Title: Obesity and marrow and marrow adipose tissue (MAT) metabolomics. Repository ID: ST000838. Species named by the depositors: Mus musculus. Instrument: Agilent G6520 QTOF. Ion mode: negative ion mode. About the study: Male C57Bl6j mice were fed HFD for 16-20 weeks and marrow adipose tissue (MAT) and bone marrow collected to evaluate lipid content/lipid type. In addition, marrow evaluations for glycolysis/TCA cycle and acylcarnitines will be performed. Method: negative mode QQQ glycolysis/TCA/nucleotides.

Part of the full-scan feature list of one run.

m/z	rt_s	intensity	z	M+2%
253.021	237	9.4e2	-	-
263.062	238	1.1e3	-	-
489.265	238	1.0e3	-	-
417.208	238	9.4e2	-	-
388.146	238	8.6e2	-	-
389.190	239	1.2e3	-	-
475.253	239	8.4e2	-	-
326.028	239	7.9e2	-	-
209.070	240	1.2e3	-	-
280.988	240	1.0e3	-	-
269.251	240	7.7e2	-	-
250.040	241	1.2e3	-	-
370.873	242	8.6e2	-	-
297.159	242	8.1e2	-	-
517.272	242	8.0e2	-	-
503.274	243	9.7e2	-	-
265.152	243	9.2e2	-	-
195.035	243	8.0e2	-	-
387.194	243	7.5e2	-	-
275.113	244	1.3e3	-	-
119.024	244	1.1e3	-	-
270.900	244	8.4e2	-	-
217.113	245	8.7e2	-	-
350.867	245	7.7e2	-	-
335.906	246	1.1e3	-	-
297.032	246	8.6e2	-	-
180.992	247	1.2e3	-	-
470.257	247	9.2e2	-	-
304.066	248	7.4e2	-	-
126.955	249	1.2e3	-	-
257.933	249	8.0e2	-	-
421.229	250	1.3e3	-	-
193.057	250	1.2e3	-	-
389.177	250	1.0e3	-	-
287.118	250	1.0e3	-	-
297.035	250	9.4e2	-	-
433.207	250	8.9e2	-	-
388.138	250	8.7e2	-	-
313.913	251	1.0e3	-	-
250.045	251	9.4e2	-	-
